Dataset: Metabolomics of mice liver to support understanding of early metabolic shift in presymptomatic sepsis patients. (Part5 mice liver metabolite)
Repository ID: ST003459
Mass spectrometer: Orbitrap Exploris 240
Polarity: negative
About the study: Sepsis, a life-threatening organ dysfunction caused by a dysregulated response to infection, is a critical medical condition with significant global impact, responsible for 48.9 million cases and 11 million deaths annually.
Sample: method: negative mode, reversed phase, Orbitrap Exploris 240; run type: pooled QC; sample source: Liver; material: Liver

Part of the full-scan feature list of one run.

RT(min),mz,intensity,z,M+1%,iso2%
1.56,355.009,8.8e4,-,-,-
1.56,113.989,6.0e4,-,-,-
1.56,236.005,5.4e4,-,-,-
1.56,299.919,4.8e4,-,-,-
1.56,85.030,4.7e4,-,-,-
1.57,315.885,2.2e5,-,-,-
1.57,317.882,1.4e5,-,-,-
1.57,279.908,1.1e5,-,-,-
1.57,289.937,9.6e4,-,-,-
1.57,325.914,9.4e4,-,-,-
1.57,335.942,4.5e4,-,-,-
1.57,327.910,3.9e4,-,-,-
1.60,257.879,1.5e5,-,-,-
1.60,259.876,1.1e5,-,-,-
1.60,177.913,1.1e5,-,-,-
1.60,232.939,7.9e4,-,-,-
1.60,71.014,7.5e4,-,-,-
1.60,159.011,7.4e4,-,-,-
1.60,143.952,7.4e4,-,-,-
1.60,222.911,7.2e4,-,-,-
1.60,390.870,6.2e4,-,-,-
1.60,227.937,5.0e4,-,-,-
1.60,331.948,4.6e4,-,-,-
1.61,125.018,1.5e5,-,-,-
1.61,339.838,1.1e5,-,-,-
1.61,228.081,8.8e4,-,-,-
1.61,341.835,4.1e4,-,-,-
1.62,207.051,8.1e4,-,-,-
1.64,221.842,1.3e5,-,-,-
1.64,257.819,9.4e4,-,-,-
1.64,255.822,8.9e4,-,-,-
1.64,133.907,7.3e4,-,-,-
1.67,123.902,1.3e5,-,-,-
1.67,141.913,5.7e4,-,-,-
1.67,265.851,4.8e4,-,-,-
1.67,287.926,3.8e4,-,-,-
1.68,249.055,5.3e4,-,-,-
1.69,163.847,2.2e5,-,-,-
1.69,293.885,1.1e5,-,-,-
1.69,148.879,9.0e4,-,-,-
1.69,165.844,7.9e4,-,-,-
1.69,228.846,7.7e4,-,-,-
1.69,283.856,6.3e4,-,-,-
1.69,85.947,5.7e4,-,-,-
1.69,210.879,5.6e4,-,-,-
1.69,119.908,4.8e4,-,-,-
1.69,285.853,4.3e4,-,-,-
1.71,275.919,7.6e4,-,-,-
1.71,169.907,5.2e4,-,-,-
1.71,145.881,4.6e4,-,-,-
1.72,161.850,2.0e5,-,-,-
1.72,187.874,1.7e5,-,-,-
1.72,189.870,1.2e5,-,-,-
1.72,123.878,9.4e4,-,-,-
1.72,143.884,8.0e4,-,-,-
1.72,157.863,4.4e4,-,-,-
1.72,315.864,3.8e4,-,-,-
1.73,100.934,2.1e5,-,-,-
1.73,129.936,2.0e5,-,-,-
1.73,219.863,1.8e5,-,-,-
1.73,199.899,1.5e5,-,-,-
1.73,129.867,1.4e5,-,-,-
1.73,153.913,1.4e5,-,-,-
1.73,238.875,1.3e5,-,-,-
1.73,265.890,9.7e4,-,-,-
1.73,213.873,9.2e4,-,-,-
1.73,144.923,8.0e4,-,-,-
1.73,220.909,5.7e4,-,-,-
1.73,230.843,5.2e4,-,-,-
1.73,155.910,4.6e4,-,-,-
1.73,227.901,3.7e4,-,-,-
1.74,463.794,4.9e4,1,27,-
1.76,163.941,1.8e5,-,-,-
1.76,201.136,1.5e5,-,-,-
1.76,336.859,1.4e5,-,-,-
1.76,180.900,1.3e5,-,-,-
1.76,307.856,1.3e5,-,-,-
1.76,239.903,1.3e5,-,-,-
1.76,179.936,1.2e5,-,-,-
1.76,511.793,1.1e5,-,-,-
1.76,465.787,9.9e4,1,33,18
1.76,133.907,9.9e4,-,-,-
1.76,656.715,7.5e4,1,27,-
1.76,344.866,6.0e4,1,16,-
1.76,338.859,5.6e4,-,-,-
1.76,494.790,5.5e4,1,31,81
1.76,205.936,4.0e4,-,-,-
1.77,123.902,1.6e5,-,-,-
1.77,134.988,9.2e4,-,-,-
1.77,453.786,5.7e4,-,-,-
1.77,352.853,5.7e4,-,-,-
1.77,125.899,5.0e4,-,-,-
1.77,136.902,4.1e4,-,-,-
1.77,461.795,4.1e4,1,29,-
1.78,230.115,1.4e5,-,-,-
1.78,182.897,5.0e4,-,-,-
1.78,326.830,4.2e4,-,-,-
1.79,248.904,9.4e4,-,-,-
1.79,252.916,6.8e4,-,-,-
1.79,242.887,4.8e4,-,-,-
1.79,295.882,3.8e4,-,-,-
1.80,223.902,1.2e5,-,-,-
1.80,303.913,8.5e4,-,-,-
1.80,91.912,7.8e4,-,-,-
1.80,254.982,6.3e4,-,-,-
1.80,240.872,5.4e4,-,-,-
1.80,162.893,5.1e4,-,-,-
1.80,122.894,4.8e4,-,-,-
1.80,171.879,3.8e4,-,-,-
1.82,146.931,4.2e4,-,-,-
1.83,446.061,2.8e5,-,-,-
1.83,270.010,2.2e5,-,-,-
1.83,240.937,1.5e5,-,-,-
1.83,582.866,1.3e5,1,29,-
1.83,232.931,1.2e5,-,-,-
1.83,242.934,1.1e5,-,-,-
1.83,136.910,1.0e5,-,-,-
1.83,318.953,1.0e5,-,-,-
1.83,307.000,9.5e4,-,-,-
1.83,373.927,8.9e4,-,-,-
1.83,273.972,8.7e4,-,-,-
1.83,213.918,8.5e4,-,-,-
1.83,258.999,8.3e4,-,-,-
1.83,252.962,8.3e4,-,-,-
1.83,349.868,7.9e4,-,-,-
1.83,274.859,7.6e4,-,-,-
1.83,158.908,7.4e4,-,-,-
1.83,103.920,7.1e4,-,-,-
1.83,284.992,6.5e4,-,-,-
1.83,242.015,5.7e4,-,-,-
1.83,229.937,5.6e4,-,-,-
1.83,277.984,5.3e4,-,-,-
1.83,203.889,5.2e4,-,-,-
1.83,143.952,4.7e4,-,-,-
1.83,89.941,4.4e4,-,-,-
1.83,87.925,4.2e4,-,-,-
1.83,196.947,3.9e4,-,-,-
1.83,417.938,3.8e4,-,-,-
1.84,361.136,2.1e5,1,15,-
1.84,304.869,1.8e5,1,16,-
1.84,251.973,1.8e5,-,-,-
1.84,348.859,1.8e5,-,-,-
1.84,126.881,1.5e5,-,-,-
1.84,143.935,1.3e5,-,-,-
1.84,101.941,1.3e5,-,-,-
1.84,374.987,9.9e4,-,-,-
1.84,241.945,7.4e4,-,-,-
1.84,378.930,5.4e4,-,-,-
1.84,138.907,4.9e4,-,-,-
1.84,407.932,4.9e4,-,-,-
1.84,232.041,4.7e4,-,-,-
1.84,319.961,4.5e4,-,-,-
1.84,248.887,4.4e4,-,-,-
1.84,185.947,4.0e4,-,-,-
1.84,243.942,3.7e4,-,-,-
1.85,276.139,1.7e5,-,-,-
1.86,207.976,4.0e4,-,-,-
1.87,711.220,8.4e4,1,36,-
1.87,210.885,4.3e4,-,-,-
1.89,293.885,8.8e4,-,-,-
1.89,265.890,7.3e4,-,-,-
1.89,226.900,6.3e4,-,-,-
1.89,252.916,6.0e4,-,-,-
1.90,236.930,9.0e4,-,-,-
1.90,381.091,7.3e4,-,-,-
1.90,656.715,4.9e4,1,32,-
1.91,303.913,7.5e4,-,-,-
1.91,348.026,7.4e4,-,-,-
1.91,257.914,6.1e4,-,-,-
1.91,221.947,6.1e4,-,-,-
1.91,498.785,4.2e4,-,-,-
1.91,173.093,4.0e4,-,-,-
1.91,177.957,3.7e4,-,-,-
1.92,229.874,2.1e5,-,-,-
1.92,272.173,1.7e5,-,-,-
1.92,275.880,4.1e4,-,-,-
1.92,153.900,3.8e4,-,-,-
1.93,164.836,1.2e5,-,-,-
1.93,170.871,1.2e5,-,-,-
1.93,258.978,1.1e5,-,-,-
1.93,272.958,1.1e5,-,-,-
1.93,128.878,1.0e5,-,-,-
1.93,305.992,9.4e4,-,-,-
1.93,187.861,9.0e4,-,-,-
1.93,183.848,8.8e4,-,-,-
1.93,172.868,8.6e4,-,-,-
1.93,128.035,8.6e4,-,-,-
1.93,170.833,8.5e4,-,-,-
1.93,231.871,7.4e4,-,-,-
1.93,238.858,7.0e4,-,-,-
1.93,185.845,6.2e4,-,-,-
1.93,189.858,5.6e4,-,-,-
1.93,339.838,5.3e4,-,-,-
1.93,193.877,4.3e4,-,-,-
1.93,246.965,4.0e4,-,-,-
1.93,210.950,3.9e4,-,-,-
1.94,102.949,2.6e5,-,-,-
1.96,168.836,6.7e4,-,-,-
1.96,172.830,5.1e4,-,-,-
1.97,309.041,2.8e5,1,12,-
1.97,157.872,2.7e5,-,-,-
1.97,315.941,2.2e5,1,9,-
1.97,395.953,2.1e5,1,16,31
1.97,136.863,1.8e5,-,-,-
1.97,281.046,1.7e5,1,14,-
1.97,350.972,1.3e5,-,-,-
1.97,325.970,1.3e5,-,-,-
1.97,405.982,1.2e5,-,-,-
1.97,357.907,1.0e5,-,-,-
1.97,335.999,8.3e4,-,-,-
1.97,239.077,7.4e4,-,-,-
1.97,438.927,6.8e4,-,-,-
1.97,159.869,6.7e4,-,-,-
1.97,483.925,6.3e4,-,-,-
1.97,437.919,6.1e4,-,-,-
1.97,376.136,5.7e4,-,-,-
1.97,113.989,4.3e4,-,-,-
1.97,377.948,4.3e4,-,-,-
1.97,378.916,3.8e4,-,-,-
1.98,256.955,9.3e4,-,-,-
1.98,178.880,5.0e4,-,-,-
1.98,331.199,4.6e4,-,-,-
1.98,344.956,4.5e4,-,-,-
2.00,255.822,1.0e5,-,-,-
2.00,257.819,1.0e5,-,-,-
2.01,219.845,2.4e5,-,-,-
2.01,221.842,1.5e5,-,-,-
2.01,265.851,6.3e4,-,-,-
2.01,259.816,4.2e4,-,-,-
2.04,163.847,2.3e5,-,-,-
2.04,161.850,2.2e5,-,-,-
2.04,209.834,2.0e5,-,-,-
2.04,219.863,1.8e5,-,-,-
2.04,129.936,1.8e5,-,-,-
2.04,187.874,1.7e5,-,-,-
2.04,129.867,1.5e5,-,-,-
2.04,199.899,1.3e5,-,-,-
2.04,238.875,1.3e5,-,-,-
2.04,197.808,1.1e5,-,-,-
2.04,189.871,1.1e5,-,-,-
2.04,153.913,1.1e5,-,-,-
2.04,293.885,9.7e4,-,-,-
2.04,148.879,9.3e4,-,-,-
2.04,213.873,9.1e4,-,-,-
2.04,195.811,8.9e4,-,-,-
2.04,123.878,8.7e4,-,-,-
2.04,265.890,8.3e4,-,-,-
2.04,223.902,8.0e4,-,-,-
2.04,173.926,7.9e4,-,-,-
2.04,228.846,7.8e4,-,-,-
2.04,165.844,7.6e4,-,-,-
2.04,143.884,7.4e4,-,-,-
2.04,133.907,7.3e4,-,-,-
2.04,283.856,6.5e4,-,-,-
2.04,199.805,6.3e4,-,-,-
2.04,248.904,6.1e4,-,-,-
2.04,145.881,5.8e4,-,-,-
2.04,91.912,5.7e4,-,-,-
2.04,275.919,5.7e4,-,-,-
2.04,303.913,5.7e4,-,-,-
2.04,210.879,5.3e4,-,-,-
2.04,242.887,5.1e4,-,-,-
2.04,230.843,4.9e4,-,-,-
2.04,285.853,4.7e4,-,-,-
2.04,252.916,4.6e4,-,-,-
2.04,656.715,4.6e4,-,-,-
2.04,119.908,4.4e4,-,-,-
2.04,220.909,4.3e4,-,-,-
2.04,155.910,4.2e4,-,-,-
2.04,171.879,4.1e4,-,-,-
2.04,240.872,4.1e4,-,-,-
2.04,157.863,3.7e4,-,-,-
2.05,100.934,2.5e5,-,-,-
2.05,144.923,9.0e4,-,-,-
2.05,169.907,5.3e4,-,-,-
2.07,187.072,1.6e5,-,-,-
2.09,199.978,2.5e5,-,-,-
2.09,241.974,2.5e5,1,17,-
2.09,225.957,1.9e5,-,-,-
2.09,99.926,1.8e5,-,-,-
2.09,183.947,1.2e5,-,-,-
2.09,227.973,9.6e4,-,-,-
2.09,245.966,9.4e4,-,-,-
2.09,377.898,9.2e4,-,-,-
2.09,185.963,8.0e4,-,-,-
2.09,169.899,7.5e4,-,-,-
2.09,174.962,6.5e4,-,-,-
2.09,172.947,6.2e4,-,-,-
2.09,127.957,4.6e4,-,-,-
2.09,432.917,4.4e4,-,-,-
2.09,190.950,3.8e4,-,-,-
2.09,273.901,3.7e4,-,-,-
2.10,187.978,2.1e5,1,6,-
2.10,268.978,2.0e5,1,11,-
2.10,232.975,1.9e5,-,-,-
2.10,346.880,1.8e5,1,20,-
2.10,229.952,1.8e5,-,-,-
2.10,188.949,1.6e5,-,-,-
2.10,229.972,1.5e5,-,-,-
2.10,420.916,1.5e5,1,21,-
2.10,144.959,1.3e5,-,-,-
2.10,332.900,1.2e5,1,11,28
2.10,203.014,1.0e5,1,9,-
2.10,313.005,1.0e5,-,-,-
2.10,464.943,8.5e4,1,30,-
2.10,234.976,8.0e4,-,-,-
2.10,115.021,7.8e4,-,-,-
2.10,87.009,7.3e4,-,-,-
2.10,410.887,6.3e4,1,35,30
2.10,267.944,6.2e4,-,-,-
2.10,221.012,5.7e4,-,-,-
2.10,189.957,5.5e4,-,-,-
2.10,143.952,5.4e4,-,-,-
2.10,375.918,5.2e4,-,-,-
2.10,376.926,4.9e4,-,-,-
2.10,71.014,4.4e4,-,-,-
2.10,390.906,4.1e4,-,-,-
2.10,201.038,4.1e4,-,-,-
2.12,178.920,2.6e5,-,-,-
2.12,180.917,8.8e4,-,-,-
2.12,392.886,7.8e4,1,28,-
2.12,188.921,4.6e4,-,-,-
2.12,196.957,3.9e4,-,-,-
2.12,214.897,3.8e4,-,-,-
2.13,213.889,2.6e5,-,-,-
2.13,215.886,1.7e5,-,-,-
2.13,223.918,1.6e5,-,-,-
2.13,262.909,9.8e4,-,-,-
2.13,260.909,7.5e4,-,-,-
2.13,179.928,7.3e4,-,-,-
2.13,256.911,5.7e4,-,-,-
2.13,225.915,5.7e4,-,-,-
2.13,259.910,5.7e4,-,-,-
2.13,264.912,3.9e4,-,-,-
2.14,233.947,1.3e5,-,-,-
2.14,334.880,7.7e4,-,-,-
2.14,422.896,5.9e4,-,-,-
2.14,261.910,4.4e4,-,-,-
2.14,262.087,4.2e4,-,-,-
2.14,537.809,4.1e4,1,31,-
2.15,379.877,7.9e4,-,-,-
2.16,102.949,2.4e5,-,-,-
2.16,244.130,1.8e5,1,9,-
2.16,369.848,7.8e4,-,-,-
2.18,160.842,2.1e5,-,-,-
2.18,162.839,2.1e5,-,-,-
2.18,136.863,1.4e5,-,-,-
2.18,256.955,7.2e4,-,-,-
2.18,164.836,6.5e4,-,-,-
2.18,187.861,5.8e4,-,-,-
2.18,183.848,5.0e4,-,-,-
2.18,189.858,3.9e4,-,-,-
2.21,341.984,9.8e4,-,-,-
2.21,352.013,5.9e4,-,-,-
2.21,343.981,5.9e4,-,-,-
2.21,201.957,5.4e4,-,-,-
2.21,173.093,5.2e4,-,-,-
2.21,362.042,4.6e4,-,-,-
2.24,129.936,2.3e5,-,-,-
2.24,101.934,4.2e4,-,-,-
2.24,99.926,3.8e4,-,-,-
2.25,221.947,3.9e4,-,-,-
2.25,315.864,3.8e4,-,-,-
2.28,133.907,1.1e5,-,-,-
2.29,123.902,1.6e5,-,-,-
2.34,148.044,2.3e5,-,-,-
2.34,282.937,1.6e5,-,-,-
2.34,360.953,1.5e5,-,-,-
2.34,272.909,1.4e5,-,-,-
2.34,396.012,1.3e5,-,-,-
2.34,293.975,1.2e5,-,-,-
2.34,451.905,1.1e5,-,-,-
2.34,248.976,1.1e5,-,-,-
2.34,274.906,1.0e5,-,-,-
2.34,614.838,7.7e4,1,38,-
2.34,406.959,7.0e4,-,-,-
2.34,170.833,6.9e4,-,-,-
2.34,284.934,6.5e4,-,-,-
2.34,350.925,5.9e4,-,-,-
2.34,308.885,5.7e4,-,-,-
2.34,168.836,5.2e4,-,-,-
2.34,301.982,5.2e4,-,-,-
2.34,159.869,4.9e4,-,-,-
2.34,238.948,4.5e4,-,-,-
2.34,310.882,4.5e4,-,-,-
2.34,410.901,4.4e4,-,-,-
2.34,203.890,4.3e4,-,-,-
2.34,338.971,4.3e4,-,-,-
2.34,309.956,3.9e4,-,-,-
2.34,246.965,3.9e4,-,-,-
2.35,160.842,2.2e5,-,-,-
2.35,157.872,1.7e5,-,-,-
2.35,126.881,1.1e5,-,-,-
2.35,274.859,8.3e4,1,14,-
2.35,128.878,7.2e4,-,-,-
2.35,187.861,5.7e4,-,-,-
2.35,283.946,5.4e4,-,-,-
2.35,210.885,4.2e4,-,-,-
2.35,189.858,4.2e4,-,-,-
2.35,172.830,4.2e4,-,-,-
